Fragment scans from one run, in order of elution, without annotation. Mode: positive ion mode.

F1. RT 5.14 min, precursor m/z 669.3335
ion at 653.4058, 84 / ion at 581.2534, 64 / ion at 544.6584, 90 / ion at 534.2812, 70 / ion at 531.9469, 64
ion at 500.0480, 81 / ion at 474.3093, 84 / ion at 445.2988, 82 / ion at 396.1546, 84 / ion at 385.2740, 73
ion at 348.1472, 100 / ion at 343.1375, 90 / ion at 341.0578, 63 / ion at 332.2867, 63 / ion at 327.1841, 63
ion at 325.1103, 77 / ion at 319.1417, 88 / ion at 299.2017, 67 / ion at 251.1978, 71 / ion at 220.1022, 74
ion at 179.0479, 95 / ion at 135.0532, 84

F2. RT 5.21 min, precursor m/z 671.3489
ion at 669.3096, 100 / ion at 545.3369, 11 / ion at 521.1697, 11 / ion at 510.2733, 16 / ion at 465.2597, 11
ion at 430.1555, 12 / ion at 428.2630, 10 / ion at 421.1146, 10 / ion at 344.6657, 10 / ion at 344.1521, 11
ion at 343.7941, 12 / ion at 321.0538, 10 / ion at 302.0797, 10 / ion at 300.9186, 13 / ion at 296.1185, 11
ion at 281.1683, 11 / ion at 251.0875, 9 / ion at 196.0468, 15 / ion at 187.1468, 10 / ion at 183.1068, 10
ion at 165.0552, 10 / ion at 161.1033, 11

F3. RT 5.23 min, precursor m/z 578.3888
ion at 572.5690, 6 / ion at 562.3670, 9 / ion at 561.3599, 38 / ion at 560.3584, 100 / ion at 466.2989, 7
ion at 445.9999, 6 / ion at 431.1754, 6 / ion at 394.9553, 7 / ion at 379.7547, 6 / ion at 349.2025, 7
ion at 327.8827, 6 / ion at 293.1191, 6 / ion at 285.1230, 6 / ion at 251.1347, 6 / ion at 251.0464, 6
ion at 241.0728, 6 / ion at 239.1300, 6 / ion at 209.1549, 7 / ion at 169.0808, 10 / ion at 145.0711, 6
ion at 132.1027, 25 / ion at 104.1056, 40

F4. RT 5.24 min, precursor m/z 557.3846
ion at 555.3566, 93 / ion at 554.8586, 79 / ion at 554.3598, 100 / ion at 554.3129, 74 / ion at 525.7774, 39
ion at 511.8432, 41 / ion at 510.2865, 34 / ion at 498.1628, 45 / ion at 458.2291, 41 / ion at 443.0208, 36
ion at 437.1675, 48 / ion at 406.2074, 54 / ion at 396.7252, 51 / ion at 385.1489, 52 / ion at 378.1508, 37
ion at 377.1182, 46 / ion at 362.9617, 34 / ion at 307.2100, 37 / ion at 277.9305, 34 / ion at 266.1440, 41
ion at 237.1828, 34 / ion at 181.0818, 37

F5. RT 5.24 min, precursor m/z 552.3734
ion at 549.7793, 11 / ion at 549.2941, 12 / ion at 535.3418, 32 / ion at 534.8287, 13 / ion at 534.3408, 87
ion at 504.9105, 13 / ion at 405.1812, 12 / ion at 395.2440, 11 / ion at 379.2003, 12 / ion at 358.2303, 12
ion at 355.9362, 11 / ion at 331.1956, 13 / ion at 311.1573, 13 / ion at 306.1577, 13 / ion at 253.0971, 13
ion at 249.0638, 14 / ion at 243.0079, 12 / ion at 219.0582, 13 / ion at 212.0865, 13 / ion at 132.1023, 60
ion at 104.1054, 100 / ion at 98.9763, 12

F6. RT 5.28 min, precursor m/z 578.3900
ion at 561.3600, 41 / ion at 560.3535, 100 / ion at 490.7107, 13 / ion at 474.9206, 14 / ion at 450.2466, 13
ion at 448.2135, 16 / ion at 399.2264, 13 / ion at 392.1561, 13 / ion at 354.1026, 14 / ion at 343.1596, 13
ion at 329.2283, 14 / ion at 251.0433, 15 / ion at 236.0869, 13 / ion at 187.1577, 13 / ion at 181.1247, 12
ion at 137.0938, 14 / ion at 133.0990, 14 / ion at 125.0929, 13 / ion at 123.0785, 13 / ion at 116.9947, 17
ion at 109.0989, 12 / ion at 104.1055, 53

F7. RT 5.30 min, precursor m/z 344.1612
ion at 311.0669, 44 / ion at 307.1594, 20 / ion at 293.0553, 57 / ion at 264.1288, 13 / ion at 263.1222, 100
ion at 254.1176, 15 / ion at 237.0585, 14 / ion at 228.0562, 44 / ion at 217.0381, 18 / ion at 203.0252, 13
ion at 191.1000, 19 / ion at 191.0372, 15 / ion at 183.0435, 12 / ion at 182.0943, 24 / ion at 182.0338, 30
ion at 158.9962, 14 / ion at 157.0673, 15 / ion at 156.0377, 51 / ion at 149.0150, 14 / ion at 147.0310, 17
ion at 135.1174, 14 / ion at 130.9993, 15

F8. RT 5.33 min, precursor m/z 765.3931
ion at 695.3306, 77 / ion at 543.5170, 73 / ion at 524.1638, 64 / ion at 517.2339, 82 / ion at 495.2227, 82
ion at 481.1040, 73 / ion at 472.9454, 61 / ion at 461.9049, 66 / ion at 442.1924, 62 / ion at 428.1892, 74
ion at 394.2204, 77 / ion at 393.2253, 65 / ion at 338.1790, 79 / ion at 326.0514, 65 / ion at 321.0450, 74
ion at 319.1776, 84 / ion at 277.1318, 64 / ion at 259.1327, 75 / ion at 258.1565, 71 / ion at 255.1532, 61
ion at 150.0659, 66 / ion at 149.0971, 100

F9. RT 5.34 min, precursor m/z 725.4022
ion at 402.2694, 38 / ion at 401.2678, 100 / ion at 327.2357, 35 / ion at 310.2248, 17 / ion at 309.2209, 34
ion at 291.2122, 21 / ion at 281.2215, 15 / ion at 279.1199, 14 / ion at 267.2140, 51 / ion at 263.1719, 23
ion at 244.1979, 16 / ion at 213.1640, 18 / ion at 209.1310, 20 / ion at 199.1502, 20 / ion at 187.1130, 16
ion at 171.1165, 17 / ion at 163.0592, 28 / ion at 159.1167, 20 / ion at 147.1175, 26 / ion at 143.0873, 18
ion at 135.1158, 14 / ion at 131.0840, 24

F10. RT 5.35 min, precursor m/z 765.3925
ion at 762.4169, 67 / ion at 759.1304, 71 / ion at 736.9503, 72 / ion at 711.0654, 69 / ion at 620.1862, 74
ion at 601.3641, 67 / ion at 548.2256, 86 / ion at 513.6810, 74 / ion at 495.2833, 76 / ion at 461.2152, 68
ion at 460.2413, 67 / ion at 427.4841, 97 / ion at 407.9092, 100 / ion at 382.1624, 69 / ion at 375.1722, 68
ion at 329.1880, 83 / ion at 325.1778, 75 / ion at 246.1010, 85 / ion at 198.1223, 90 / ion at 160.0865, 69
ion at 146.1010, 68 / ion at 135.0807, 75

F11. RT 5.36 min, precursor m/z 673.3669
ion at 671.3226, 100 / ion at 457.4448, 19 / ion at 435.4915, 19 / ion at 344.1403, 22 / ion at 331.2369, 19
ion at 321.9738, 19 / ion at 321.1744, 19 / ion at 259.2089, 19 / ion at 257.1920, 41 / ion at 230.2126, 19
ion at 215.1756, 40 / ion at 213.1569, 21 / ion at 187.1165, 19 / ion at 174.1396, 23 / ion at 173.1351, 40
ion at 163.0601, 22 / ion at 161.1268, 35 / ion at 145.0996, 40 / ion at 135.1136, 20 / ion at 107.0867, 19
ion at 105.0684, 19 / ion at 49.0434, 19

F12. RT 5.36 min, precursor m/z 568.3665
ion at 528.7103, 12 / ion at 453.6898, 11 / ion at 417.0965, 12 / ion at 385.0428, 14 / ion at 361.2105, 62
ion at 332.1664, 12 / ion at 308.1555, 18 / ion at 307.1519, 39 / ion at 306.1549, 100 / ion at 294.1383, 13
ion at 293.1507, 12 / ion at 267.1282, 12 / ion at 250.1283, 27 / ion at 201.0406, 13 / ion at 193.0807, 12
ion at 165.0472, 12 / ion at 156.9744, 12 / ion at 135.0043, 13 / ion at 132.1008, 26 / ion at 107.0545, 13
ion at 106.1073, 11 / ion at 104.1050, 22

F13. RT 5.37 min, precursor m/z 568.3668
ion at 566.3683, 18 / ion at 413.1707, 18 / ion at 402.2079, 18 / ion at 362.2012, 23 / ion at 361.2075, 100
ion at 350.2397, 18 / ion at 339.2030, 20 / ion at 322.1483, 20 / ion at 320.1831, 18 / ion at 307.1577, 26
ion at 306.1534, 91 / ion at 296.1584, 18 / ion at 290.1605, 21 / ion at 251.1046, 21 / ion at 214.0903, 19
ion at 209.0736, 18 / ion at 183.1142, 19 / ion at 176.1184, 19 / ion at 176.0907, 18 / ion at 135.0041, 22
ion at 132.0993, 60 / ion at 104.1035, 31

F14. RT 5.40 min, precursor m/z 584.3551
ion at 582.3096, 8 / ion at 579.7562, 8 / ion at 567.3184, 10 / ion at 566.4308, 8 / ion at 566.3184, 27
ion at 425.0065, 9 / ion at 363.2266, 9 / ion at 337.1176, 8 / ion at 336.1098, 7 / ion at 306.0838, 10
ion at 285.1091, 11 / ion at 283.1299, 8 / ion at 277.1443, 7 / ion at 258.1014, 9 / ion at 239.1050, 8
ion at 185.0730, 15 / ion at 184.0727, 100 / ion at 166.0971, 9 / ion at 145.0373, 8 / ion at 105.1072, 9
ion at 104.1041, 46 / ion at 95.0849, 8

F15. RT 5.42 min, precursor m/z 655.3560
ion at 333.2416, 83 / ion at 331.2266, 100 / ion at 259.2044, 29 / ion at 241.1953, 33 / ion at 239.1791, 32
ion at 201.0824, 31 / ion at 175.1454, 36 / ion at 173.1315, 44 / ion at 161.1317, 79 / ion at 159.1174, 52
ion at 155.0713, 29 / ion at 149.1323, 41 / ion at 145.0491, 53 / ion at 133.1010, 48 / ion at 129.0534, 47
ion at 127.0377, 79 / ion at 121.1013, 36 / ion at 119.0846, 47 / ion at 107.0824, 33 / ion at 107.0506, 35
ion at 103.0377, 30 / ion at 97.0273, 62

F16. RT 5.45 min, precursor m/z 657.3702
ion at 494.2760, 24 / ion at 357.1535, 19 / ion at 335.2533, 40 / ion at 334.2413, 20 / ion at 333.2426, 100
ion at 331.2353, 24 / ion at 311.2062, 26 / ion at 215.1793, 22 / ion at 187.1112, 23 / ion at 185.1346, 20
ion at 183.0648, 29 / ion at 175.1456, 29 / ion at 169.1048, 20 / ion at 162.1455, 21 / ion at 161.1317, 74
ion at 157.1002, 24 / ion at 147.1145, 52 / ion at 145.0460, 24 / ion at 131.0803, 25 / ion at 127.0372, 42
ion at 119.0842, 25 / ion at 101.0239, 20

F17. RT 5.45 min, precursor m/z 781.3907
ion at 763.3612, 38 / ion at 763.3492, 27 / ion at 695.3310, 26 / ion at 691.9850, 25 / ion at 603.2275, 26
ion at 591.2239, 23 / ion at 575.2164, 35 / ion at 574.2172, 70 / ion at 493.1509, 59 / ion at 481.1336, 28
ion at 470.1183, 26 / ion at 397.2126, 24 / ion at 363.0945, 57 / ion at 348.1068, 57 / ion at 347.0967, 100
ion at 346.0772, 51 / ion at 320.1199, 26 / ion at 308.0999, 24 / ion at 201.0352, 23 / ion at 165.1292, 25
ion at 157.0469, 24 / ion at 147.1167, 23

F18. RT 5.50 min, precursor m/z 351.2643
ion at 260.2087, 47 / ion at 259.2027, 46 / ion at 241.1943, 51 / ion at 231.1727, 43 / ion at 199.1430, 39
ion at 189.1230, 51 / ion at 175.1491, 67 / ion at 173.1364, 51 / ion at 171.1181, 52 / ion at 161.1308, 94
ion at 159.1171, 66 / ion at 149.1294, 62 / ion at 147.1150, 73 / ion at 143.0842, 56 / ion at 133.0994, 80
ion at 131.0863, 49 / ion at 129.0684, 58 / ion at 121.0997, 82 / ion at 119.0834, 100 / ion at 107.0846, 66
ion at 105.0693, 87 / ion at 91.0536, 55

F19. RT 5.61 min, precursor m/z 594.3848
ion at 591.3719, 33 / ion at 425.3102, 25 / ion at 388.2301, 24 / ion at 387.2213, 34 / ion at 386.2117, 26
ion at 377.2992, 21 / ion at 346.1824, 58 / ion at 335.2238, 22 / ion at 321.1736, 22 / ion at 320.1873, 23
ion at 307.1570, 48 / ion at 306.1564, 75 / ion at 294.1520, 33 / ion at 293.1471, 100 / ion at 261.1864, 21
ion at 250.1270, 23 / ion at 235.1383, 35 / ion at 176.0957, 78 / ion at 132.1008, 38 / ion at 104.1240, 22
ion at 104.1034, 33 / ion at 102.0910, 22

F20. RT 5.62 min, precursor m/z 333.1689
ion at 317.2084, 26 / ion at 311.0636, 84 / ion at 293.0555, 100 / ion at 261.1380, 32 / ion at 252.1319, 94
ion at 237.0625, 46 / ion at 228.0630, 35 / ion at 227.0221, 23 / ion at 219.0519, 34 / ion at 217.0398, 48
ion at 203.0259, 26 / ion at 191.0352, 25 / ion at 191.0168, 25 / ion at 165.0446, 33 / ion at 156.0351, 92
ion at 149.0115, 26 / ion at 147.1151, 27 / ion at 147.0310, 62 / ion at 131.0042, 23 / ion at 125.0561, 28
ion at 107.0483, 26 / ion at 95.0849, 30

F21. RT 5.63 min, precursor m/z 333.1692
ion at 311.0657, 57 / ion at 293.0538, 78 / ion at 285.1729, 23 / ion at 261.1316, 33 / ion at 252.1323, 40
ion at 247.2066, 25 / ion at 237.0604, 27 / ion at 228.0592, 33 / ion at 219.0521, 41 / ion at 211.2015, 18
ion at 203.0248, 19 / ion at 201.0087, 26 / ion at 191.0181, 22 / ion at 183.1192, 16 / ion at 182.0310, 30
ion at 158.9933, 19 / ion at 156.0354, 100 / ion at 147.0294, 38 / ion at 131.0847, 28 / ion at 119.0842, 22
ion at 115.0355, 19 / ion at 97.0278, 21

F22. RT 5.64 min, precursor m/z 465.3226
ion at 355.1709, 16 / ion at 333.1561, 14 / ion at 303.2513, 17 / ion at 295.1262, 15 / ion at 288.1393, 16
ion at 286.2479, 19 / ion at 286.0716, 14 / ion at 285.2425, 100 / ion at 270.1787, 14 / ion at 247.2894, 14
ion at 232.0223, 15 / ion at 229.2127, 21 / ion at 212.2141, 19 / ion at 211.2057, 93 / ion at 156.0361, 14
ion at 152.8924, 15 / ion at 152.1550, 14 / ion at 151.1526, 16 / ion at 138.1398, 15 / ion at 123.1168, 23
ion at 109.0989, 21 / ion at 95.0862, 39

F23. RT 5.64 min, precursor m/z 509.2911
ion at 507.2490, 20 / ion at 461.3231, 20 / ion at 431.6675, 24 / ion at 391.3212, 28 / ion at 373.1712, 20
ion at 345.2088, 26 / ion at 335.1662, 21 / ion at 321.1466, 20 / ion at 311.1504, 27 / ion at 311.0645, 35
ion at 303.1529, 20 / ion at 279.1895, 25 / ion at 261.0358, 20 / ion at 202.0101, 23 / ion at 189.0137, 21
ion at 185.0428, 21 / ion at 173.1342, 22 / ion at 171.0299, 22 / ion at 157.0396, 22 / ion at 156.0351, 27
ion at 132.0999, 37 / ion at 104.1068, 100

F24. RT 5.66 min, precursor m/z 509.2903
ion at 438.2882, 76 / ion at 391.2468, 79 / ion at 366.1199, 70 / ion at 344.1377, 78 / ion at 343.2043, 74
ion at 314.0713, 73 / ion at 302.2080, 73 / ion at 295.1436, 79 / ion at 275.0486, 75 / ion at 268.8101, 69
ion at 261.1261, 75 / ion at 257.0993, 93 / ion at 252.1422, 69 / ion at 222.1118, 70 / ion at 195.0368, 80
ion at 181.0901, 90 / ion at 175.0697, 91 / ion at 168.1765, 75 / ion at 164.0827, 100 / ion at 137.0264, 71
ion at 135.0801, 84 / ion at 121.0616, 68

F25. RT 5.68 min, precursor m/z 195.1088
ion at 175.0379, 15 / ion at 174.9748, 34 / ion at 171.0638, 14 / ion at 171.0352, 12 / ion at 167.0762, 14
ion at 154.9046, 10 / ion at 151.0548, 18 / ion at 149.0582, 17 / ion at 141.0343, 12 / ion at 139.0348, 13
ion at 138.9476, 15 / ion at 134.9423, 16 / ion at 133.1037, 17 / ion at 122.9189, 5 / ion at 121.0277, 100
ion at 115.0569, 18 / ion at 105.0340, 14 / ion at 95.0832, 12 / ion at 95.0497, 42 / ion at 93.0326, 15

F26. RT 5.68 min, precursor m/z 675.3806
ion at 673.3401, 100 / ion at 612.2488, 42 / ion at 600.1022, 31 / ion at 578.5173, 32 / ion at 558.4652, 32
ion at 445.4373, 36 / ion at 438.2033, 42 / ion at 437.1921, 75 / ion at 398.7974, 34 / ion at 366.1272, 30
ion at 365.1873, 32 / ion at 335.2611, 30 / ion at 309.1667, 31 / ion at 304.8984, 29 / ion at 268.1284, 30
ion at 263.2302, 30 / ion at 262.2237, 33 / ion at 261.2194, 31 / ion at 221.1221, 32 / ion at 213.1604, 41
ion at 165.1269, 29 / ion at 145.0496, 31

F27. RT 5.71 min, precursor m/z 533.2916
ion at 531.2610, 56 / ion at 506.2172, 48 / ion at 473.2479, 100 / ion at 473.0877, 50 / ion at 471.3103, 48
ion at 445.3109, 52 / ion at 383.1752, 52 / ion at 379.2058, 52 / ion at 371.2475, 48 / ion at 351.1055, 48
ion at 318.1576, 53 / ion at 303.2533, 53 / ion at 259.0972, 58 / ion at 217.0598, 49 / ion at 211.2116, 59
ion at 200.0320, 51 / ion at 184.0654, 47 / ion at 171.1184, 60 / ion at 122.1037, 55 / ion at 121.1000, 59
ion at 111.0553, 50 / ion at 99.0417, 63

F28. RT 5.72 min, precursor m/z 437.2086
ion at 417.3086, 67 / ion at 391.1793, 78 / ion at 377.2400, 72 / ion at 355.1726, 67 / ion at 333.2269, 66
ion at 297.1707, 65 / ion at 280.8879, 73 / ion at 251.0433, 72 / ion at 218.8020, 73 / ion at 211.0646, 100
ion at 209.0544, 64 / ion at 205.1563, 100 / ion at 193.0847, 77 / ion at 187.0215, 73 / ion at 169.0834, 64
ion at 163.1151, 70 / ion at 163.0694, 80 / ion at 151.0767, 77 / ion at 148.1217, 71 / ion at 131.0907, 65
ion at 127.0549, 71 / ion at 124.9899, 67

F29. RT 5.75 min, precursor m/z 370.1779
ion at 341.1776, 33 / ion at 339.1967, 23 / ion at 311.0706, 21 / ion at 293.0564, 49 / ion at 289.1384, 100
ion at 228.0567, 28 / ion at 217.1154, 17 / ion at 208.1115, 34 / ion at 203.0238, 18 / ion at 201.0070, 31
ion at 191.0382, 29 / ion at 188.1390, 18 / ion at 159.0008, 17 / ion at 156.0413, 29 / ion at 149.0701, 18
ion at 149.0094, 30 / ion at 147.0288, 41 / ion at 143.0841, 17 / ion at 123.1174, 20 / ion at 123.0865, 18
ion at 99.0456, 18 / ion at 98.9763, 19

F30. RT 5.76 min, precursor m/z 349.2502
ion at 230.1960, 38 / ion at 229.1951, 38 / ion at 215.1792, 56 / ion at 213.1651, 34 / ion at 199.1439, 38
ion at 183.1140, 37 / ion at 175.1475, 60 / ion at 173.1319, 59 / ion at 173.0953, 38 / ion at 169.1015, 71
ion at 161.1329, 51 / ion at 160.1195, 38 / ion at 159.1171, 52 / ion at 157.1005, 39 / ion at 145.1004, 71
ion at 143.0844, 37 / ion at 133.1000, 79 / ion at 131.0851, 100 / ion at 121.1011, 47 / ion at 119.0857, 99
ion at 117.0694, 64 / ion at 105.0685, 54

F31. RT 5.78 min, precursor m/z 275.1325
ion at 233.0393, 23 / ion at 217.0378, 13 / ion at 203.0224, 16 / ion at 191.0222, 13 / ion at 168.0939, 11
ion at 161.1322, 11 / ion at 156.0364, 45 / ion at 149.0112, 56 / ion at 147.0302, 24 / ion at 140.9823, 10
ion at 133.1014, 14 / ion at 132.0061, 13 / ion at 131.0004, 100 / ion at 126.0207, 11 / ion at 124.0512, 10
ion at 123.0195, 18 / ion at 119.0189, 18 / ion at 112.9894, 34 / ion at 109.0213, 15 / ion at 105.0667, 33
ion at 105.0198, 10 / ion at 98.9748, 19

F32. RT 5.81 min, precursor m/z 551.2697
ion at 549.3970, 19 / ion at 549.3387, 26 / ion at 548.1802, 16 / ion at 543.0898, 18 / ion at 491.2092, 23
ion at 457.1819, 19 / ion at 386.6504, 17 / ion at 370.6689, 16 / ion at 357.1051, 17 / ion at 353.1634, 17
ion at 331.1849, 15 / ion at 325.2363, 100 / ion at 323.1541, 15 / ion at 311.1961, 18 / ion at 295.1570, 15
ion at 277.1250, 15 / ion at 269.0937, 16 / ion at 249.0050, 36 / ion at 231.0004, 19 / ion at 208.9852, 15
ion at 194.0845, 15 / ion at 139.0770, 16

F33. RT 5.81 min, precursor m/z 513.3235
ion at 510.3523, 33 / ion at 379.2043, 28 / ion at 321.1965, 27 / ion at 295.0783, 26 / ion at 276.1353, 28
ion at 260.2069, 33 / ion at 259.2037, 62 / ion at 241.1943, 100 / ion at 175.1446, 44 / ion at 173.1398, 35
ion at 171.1172, 58 / ion at 164.1488, 34 / ion at 159.1172, 31 / ion at 157.0994, 50 / ion at 149.1304, 96
ion at 148.1193, 41 / ion at 135.1168, 67 / ion at 133.1009, 42 / ion at 121.1000, 34 / ion at 117.0723, 33
ion at 104.1046, 71 / ion at 93.0660, 30

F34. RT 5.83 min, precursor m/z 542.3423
ion at 524.3018, 17 / ion at 482.2433, 13 / ion at 481.2279, 13 / ion at 423.1628, 9 / ion at 401.2090, 11
ion at 396.9034, 9 / ion at 394.1842, 13 / ion at 386.4779, 11 / ion at 361.1061, 10 / ion at 338.1346, 10
ion at 334.9219, 10 / ion at 310.2451, 11 / ion at 289.1427, 11 / ion at 263.2072, 9 / ion at 258.1152, 14
ion at 184.0738, 100 / ion at 177.0896, 10 / ion at 171.1157, 10 / ion at 164.1174, 12 / ion at 123.0379, 13
ion at 107.9688, 10 / ion at 104.1059, 46

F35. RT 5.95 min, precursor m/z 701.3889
ion at 699.2336, 41 / ion at 698.4121, 42 / ion at 669.3348, 45 / ion at 623.3430, 41 / ion at 617.3452, 47
ion at 540.1804, 45 / ion at 511.2667, 41 / ion at 492.2015, 46 / ion at 430.1674, 41 / ion at 426.9538, 58
ion at 425.1874, 45 / ion at 401.1928, 42 / ion at 365.1744, 100 / ion at 359.1824, 58 / ion at 338.2003, 45
ion at 334.2046, 42 / ion at 321.2532, 47 / ion at 321.0356, 42 / ion at 273.0482, 52 / ion at 254.1840, 54
ion at 152.0591, 54 / ion at 135.1150, 51

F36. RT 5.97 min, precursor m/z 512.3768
ion at 509.3476, 13 / ion at 458.2112, 13 / ion at 452.2665, 14 / ion at 451.2555, 13 / ion at 402.6606, 16
ion at 401.9381, 14 / ion at 394.6619, 13 / ion at 374.1398, 15 / ion at 311.0830, 16 / ion at 259.2116, 13
ion at 248.1282, 16 / ion at 238.1488, 13 / ion at 197.0731, 13 / ion at 181.1511, 13 / ion at 175.1491, 13
ion at 137.0166, 15 / ion at 132.1033, 37 / ion at 123.0421, 15 / ion at 105.1084, 15 / ion at 105.0717, 19
ion at 104.1070, 100 / ion at 93.0715, 13

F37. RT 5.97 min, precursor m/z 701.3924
ion at 555.7486, 74 / ion at 545.7493, 67 / ion at 539.3264, 62 / ion at 524.0347, 68 / ion at 506.7850, 86
ion at 503.3278, 62 / ion at 460.2412, 75 / ion at 427.9614, 84 / ion at 401.1863, 69 / ion at 391.1943, 67
ion at 365.1616, 100 / ion at 361.2304, 62 / ion at 360.1967, 65 / ion at 353.0952, 67 / ion at 349.2242, 69
ion at 319.1908, 61 / ion at 311.1461, 66 / ion at 269.2204, 62 / ion at 222.1199, 75 / ion at 221.1541, 74
ion at 221.0830, 68 / ion at 107.0813, 85

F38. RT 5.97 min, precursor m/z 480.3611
ion at 463.3203, 18 / ion at 375.2107, 17 / ion at 367.1895, 17 / ion at 365.1026, 16 / ion at 349.2056, 17
ion at 333.1573, 17 / ion at 309.2424, 15 / ion at 307.1989, 17 / ion at 305.0019, 17 / ion at 267.9777, 16
ion at 237.0721, 16 / ion at 223.0909, 16 / ion at 205.0134, 17 / ion at 194.1866, 17 / ion at 184.0734, 46
ion at 167.0963, 17 / ion at 137.0958, 16 / ion at 124.9996, 25 / ion at 123.1194, 16 / ion at 119.0897, 16
ion at 117.0711, 16 / ion at 104.1067, 100

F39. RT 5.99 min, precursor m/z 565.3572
ion at 383.1679, 26 / ion at 311.2343, 23 / ion at 302.1465, 23 / ion at 293.2258, 17 / ion at 267.2097, 20
ion at 221.1132, 17 / ion at 215.1752, 20 / ion at 211.1470, 18 / ion at 209.1305, 21 / ion at 199.1502, 21
ion at 197.1307, 21 / ion at 184.0729, 100 / ion at 173.1291, 33 / ion at 171.1173, 25 / ion at 161.1309, 21
ion at 159.1159, 30 / ion at 147.1154, 17 / ion at 145.0999, 20 / ion at 131.0838, 51 / ion at 121.0993, 17
ion at 119.0843, 22 / ion at 107.0846, 16

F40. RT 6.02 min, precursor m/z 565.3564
ion at 459.2221, 20 / ion at 442.4688, 7 / ion at 383.6669, 7 / ion at 311.2321, 26 / ion at 286.0358, 7
ion at 281.9734, 8 / ion at 281.1285, 7 / ion at 268.0353, 7 / ion at 264.1708, 7 / ion at 251.1729, 8
ion at 237.1587, 7 / ion at 223.1523, 10 / ion at 215.1789, 8 / ion at 209.1380, 7 / ion at 187.1456, 10
ion at 184.0735, 100 / ion at 181.0989, 7 / ion at 173.1387, 12 / ion at 171.1212, 7 / ion at 149.0996, 7
ion at 109.0981, 7 / ion at 104.1066, 36

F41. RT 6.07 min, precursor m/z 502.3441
ion at 445.2669, 12 / ion at 444.2636, 18 / ion at 443.2532, 100 / ion at 433.1654, 10 / ion at 431.2581, 12
ion at 419.9920, 9 / ion at 414.2124, 11 / ion at 407.1746, 9 / ion at 357.2365, 11 / ion at 327.2272, 9
ion at 317.0120, 10 / ion at 297.2015, 10 / ion at 255.1210, 12 / ion at 254.1176, 11 / ion at 222.9843, 10
ion at 219.1171, 9 / ion at 207.1135, 10 / ion at 195.1032, 9 / ion at 146.9806, 20 / ion at 105.1074, 9
ion at 104.1059, 44 / ion at 97.1003, 9

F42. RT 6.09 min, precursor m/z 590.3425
ion at 533.2444, 13 / ion at 532.3826, 10 / ion at 532.3183, 18 / ion at 532.2494, 29 / ion at 531.2488, 100
ion at 489.3491, 14 / ion at 417.2270, 13 / ion at 406.9776, 9 / ion at 406.4157, 12 / ion at 393.1969, 11
ion at 385.2644, 9 / ion at 360.2329, 9 / ion at 347.1561, 10 / ion at 345.2078, 9 / ion at 311.0623, 9
ion at 304.1443, 10 / ion at 263.1490, 10 / ion at 232.0979, 10 / ion at 183.1174, 12 / ion at 146.9791, 26
ion at 106.0726, 11 / ion at 104.1067, 41

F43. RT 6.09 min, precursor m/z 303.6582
ion at 301.2216, 32 / ion at 231.1335, 48 / ion at 231.0803, 37 / ion at 213.1666, 32 / ion at 199.1559, 32
ion at 192.9609, 51 / ion at 184.0690, 82 / ion at 180.9604, 49 / ion at 171.1138, 40 / ion at 160.1219, 37
ion at 159.1168, 47 / ion at 157.0961, 50 / ion at 147.1205, 37 / ion at 131.0836, 33 / ion at 129.0714, 32
ion at 121.0635, 34 / ion at 119.0848, 66 / ion at 117.0679, 100 / ion at 112.9925, 39 / ion at 105.0699, 40
ion at 104.1069, 51 / ion at 92.0557, 36

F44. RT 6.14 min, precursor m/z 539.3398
ion at 537.3027, 100 / ion at 391.2459, 8 / ion at 285.2200, 8 / ion at 267.2084, 10 / ion at 241.2024, 6
ion at 215.1463, 6 / ion at 211.1438, 13 / ion at 201.1639, 17 / ion at 201.1264, 9 / ion at 197.1306, 9
ion at 187.1439, 6 / ion at 175.1491, 8 / ion at 173.1296, 14 / ion at 161.1318, 9 / ion at 159.1180, 7
ion at 149.1308, 6 / ion at 145.1011, 11 / ion at 135.1139, 8 / ion at 135.0770, 9 / ion at 131.0858, 8
ion at 121.0671, 8 / ion at 117.0671, 11

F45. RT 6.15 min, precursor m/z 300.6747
ion at 265.1940, 35 / ion at 241.1978, 26 / ion at 237.1680, 21 / ion at 234.1340, 48 / ion at 227.1767, 31
ion at 225.1582, 24 / ion at 199.1451, 26 / ion at 183.1195, 38 / ion at 173.1352, 36 / ion at 173.0166, 22
ion at 160.0686, 36 / ion at 157.1046, 34 / ion at 149.1361, 22 / ion at 145.1013, 29 / ion at 143.9780, 25
ion at 133.1038, 31 / ion at 132.1005, 69 / ion at 119.0828, 34 / ion at 115.0698, 25 / ion at 109.1041, 26
ion at 105.0681, 29 / ion at 104.1052, 100

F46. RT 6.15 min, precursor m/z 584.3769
ion at 562.3706, 4 / ion at 544.3632, 8 / ion at 528.2740, 4 / ion at 527.2901, 10 / ion at 526.2864, 28
ion at 525.2829, 100 / ion at 482.2682, 4 / ion at 481.2610, 17 / ion at 425.2687, 4 / ion at 367.1927, 7

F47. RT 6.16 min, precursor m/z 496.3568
ion at 477.3141, 7 / ion at 407.2770, 11 / ion at 389.2341, 7 / ion at 383.1954, 8 / ion at 359.2072, 6
ion at 336.2606, 6 / ion at 331.1383, 7 / ion at 313.2752, 6 / ion at 308.1741, 6 / ion at 293.1094, 6
ion at 291.1162, 6 / ion at 221.0454, 7 / ion at 212.1564, 7 / ion at 185.0771, 11 / ion at 184.0733, 100
ion at 171.0796, 7 / ion at 163.0163, 6 / ion at 151.1088, 7 / ion at 135.0788, 7 / ion at 129.0527, 7
ion at 125.0108, 8 / ion at 109.0284, 6

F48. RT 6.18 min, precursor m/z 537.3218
ion at 535.3128, 73 / ion at 451.1936, 80 / ion at 446.9594, 100 / ion at 441.3936, 76 / ion at 435.1939, 72
ion at 405.2299, 91 / ion at 345.0207, 84 / ion at 294.0232, 84 / ion at 292.1289, 75 / ion at 273.1245, 81
ion at 263.0334, 87 / ion at 253.0943, 81 / ion at 239.0996, 76 / ion at 181.1142, 73 / ion at 160.9418, 77
ion at 151.0403, 94 / ion at 135.1158, 100 / ion at 133.0923, 75 / ion at 132.1023, 82 / ion at 129.0572, 72
ion at 123.0757, 71 / ion at 95.0852, 73

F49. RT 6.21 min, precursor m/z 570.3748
ion at 552.3424, 8 / ion at 465.5601, 6 / ion at 389.8933, 5 / ion at 371.1708, 5 / ion at 363.1426, 6
ion at 330.2004, 5 / ion at 329.2031, 5 / ion at 315.1758, 7 / ion at 314.2825, 5 / ion at 313.0383, 6
ion at 304.1203, 5 / ion at 287.1412, 6 / ion at 261.1097, 5 / ion at 258.1104, 6 / ion at 239.1762, 5
ion at 228.9315, 5 / ion at 204.1797, 5 / ion at 185.0759, 8 / ion at 184.0734, 100 / ion at 124.9983, 5
ion at 106.0481, 5 / ion at 104.1058, 59

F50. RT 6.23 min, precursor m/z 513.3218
ion at 478.3354, 48 / ion at 415.3145, 27 / ion at 407.0257, 27 / ion at 393.2220, 30 / ion at 359.1760, 28
ion at 358.1659, 26 / ion at 332.1268, 24 / ion at 322.6708, 26 / ion at 313.2720, 30 / ion at 312.2076, 30
ion at 274.2235, 27 / ion at 240.0967, 27 / ion at 239.0898, 26 / ion at 184.0396, 24 / ion at 161.1334, 27
ion at 158.9948, 30 / ion at 132.1095, 25 / ion at 124.0776, 25 / ion at 112.0474, 24 / ion at 108.0949, 28
ion at 107.9658, 30 / ion at 104.1059, 100

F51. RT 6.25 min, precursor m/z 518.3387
ion at 518.3350, 21 / ion at 515.2901, 9 / ion at 461.2633, 12 / ion at 460.2498, 48 / ion at 459.2470, 100
ion at 431.3241, 10 / ion at 385.2699, 9 / ion at 371.0672, 8 / ion at 342.1206, 9 / ion at 323.8626, 11
ion at 315.1580, 11 / ion at 314.2696, 15 / ion at 313.2782, 18 / ion at 305.1379, 10 / ion at 297.0916, 9
ion at 293.1702, 9 / ion at 287.1024, 9 / ion at 197.1102, 10 / ion at 175.0299, 8 / ion at 146.9812, 30
ion at 107.9626, 10 / ion at 104.1055, 61

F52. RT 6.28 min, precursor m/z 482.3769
ion at 441.1792, 20 / ion at 379.2425, 17 / ion at 339.1589, 23 / ion at 325.2032, 17 / ion at 310.2975, 17
ion at 301.1495, 17 / ion at 299.2977, 22 / ion at 290.1654, 17 / ion at 237.1428, 16 / ion at 221.0832, 18
ion at 185.0770, 18 / ion at 184.0729, 58 / ion at 165.0684, 19 / ion at 125.0002, 30 / ion at 123.0820, 20
ion at 121.1007, 17 / ion at 119.0833, 17 / ion at 115.0545, 22 / ion at 105.1089, 33 / ion at 105.0685, 16
ion at 104.1059, 100 / ion at 103.0606, 18

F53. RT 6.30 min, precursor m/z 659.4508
ion at 342.2126, 26 / ion at 341.2091, 100 / ion at 339.1942, 6 / ion at 323.1964, 13

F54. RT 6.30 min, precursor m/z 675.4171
ion at 598.3193, 11 / ion at 547.0380, 9 / ion at 516.7030, 8 / ion at 417.2307, 10 / ion at 377.2690, 8
ion at 364.0615, 8 / ion at 361.2280, 10 / ion at 360.2226, 22 / ion at 359.2181, 100 / ion at 358.1758, 26
ion at 357.1732, 72 / ion at 341.2065, 19 / ion at 341.1661, 9 / ion at 340.1635, 22 / ion at 339.1630, 77
ion at 294.0529, 8 / ion at 291.1356, 8 / ion at 216.1865, 8 / ion at 213.0959, 8 / ion at 174.1277, 8
ion at 165.0497, 8 / ion at 149.1016, 9

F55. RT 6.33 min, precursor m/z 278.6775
ion at 265.2520, 15 / ion at 258.0397, 21 / ion at 244.0255, 14 / ion at 238.9363, 15 / ion at 236.9843, 29
ion at 228.9829, 22 / ion at 222.0196, 13 / ion at 210.9662, 47 / ion at 208.0082, 17 / ion at 192.9558, 41
ion at 184.0733, 100 / ion at 180.9596, 41 / ion at 167.0530, 13 / ion at 162.9442, 38 / ion at 158.0381, 14
ion at 148.0370, 14 / ion at 139.0309, 15 / ion at 136.9303, 22 / ion at 118.9183, 27 / ion at 113.9955, 14
ion at 112.9908, 40 / ion at 104.1066, 63

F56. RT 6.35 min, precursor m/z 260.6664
ion at 258.0403, 42 / ion at 252.0439, 21 / ion at 236.9884, 31 / ion at 210.9677, 53 / ion at 192.9615, 45
ion at 184.0739, 100 / ion at 180.9570, 62 / ion at 172.9587, 47 / ion at 162.9443, 47 / ion at 159.0461, 25
ion at 154.9411, 35 / ion at 152.0345, 24 / ion at 148.0394, 25 / ion at 141.0318, 22 / ion at 136.9517, 22
ion at 136.9314, 35 / ion at 132.0084, 21 / ion at 129.9970, 21 / ion at 126.0094, 23 / ion at 124.9972, 35
ion at 118.9214, 39 / ion at 104.1058, 97

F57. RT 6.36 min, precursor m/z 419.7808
ion at 418.2539, 74 / ion at 417.2614, 49 / ion at 368.8663, 50 / ion at 357.1671, 69 / ion at 327.0329, 50
ion at 314.1344, 51 / ion at 301.2217, 52 / ion at 295.1547, 100 / ion at 288.1691, 59 / ion at 273.0354, 46
ion at 270.1654, 91 / ion at 261.7565, 48 / ion at 260.7946, 48 / ion at 255.0004, 58 / ion at 251.1501, 47
ion at 249.1141, 50 / ion at 187.1495, 49 / ion at 167.0864, 56 / ion at 163.1101, 48 / ion at 162.9474, 90
ion at 121.0986, 52 / ion at 105.1074, 48

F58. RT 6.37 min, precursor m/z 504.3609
ion at 447.2739, 13 / ion at 446.2746, 18 / ion at 445.2669, 100 / ion at 146.9820, 6 / ion at 104.1060, 25

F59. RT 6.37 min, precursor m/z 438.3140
ion at 436.2732, 6 / ion at 421.2817, 7 / ion at 418.1789, 7 / ion at 370.2012, 8 / ion at 364.2543, 9
ion at 359.2554, 7 / ion at 316.2612, 6 / ion at 309.1279, 7 / ion at 295.1601, 6 / ion at 286.2936, 7
ion at 285.2936, 13 / ion at 284.2959, 33 / ion at 267.2859, 25 / ion at 266.2834, 100 / ion at 221.0360, 9
ion at 201.1340, 7 / ion at 162.9448, 7 / ion at 161.0905, 8 / ion at 155.0092, 24 / ion at 128.0415, 6
ion at 124.0156, 6 / ion at 119.0807, 6

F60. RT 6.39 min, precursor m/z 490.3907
ion at 488.3452, 11 / ion at 434.2049, 8 / ion at 416.1703, 11 / ion at 397.2637, 7 / ion at 389.2287, 7
ion at 366.7777, 7 / ion at 340.1205, 7 / ion at 291.1627, 7 / ion at 288.8175, 7 / ion at 274.9223, 8
ion at 265.1833, 7 / ion at 252.1308, 8 / ion at 252.0939, 7 / ion at 194.0036, 7 / ion at 193.0816, 7
ion at 132.1014, 39 / ion at 131.0312, 7 / ion at 107.9666, 7 / ion at 105.1092, 8 / ion at 104.1053, 100
ion at 95.0499, 7 / ion at 91.0531, 8

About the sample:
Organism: Acropora yongei
Acquired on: maXis
Run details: method: C18 UPLC, positive ESI, maXis Q-TOF; material: coral tissue extract; extract: 70% methanol
Dataset: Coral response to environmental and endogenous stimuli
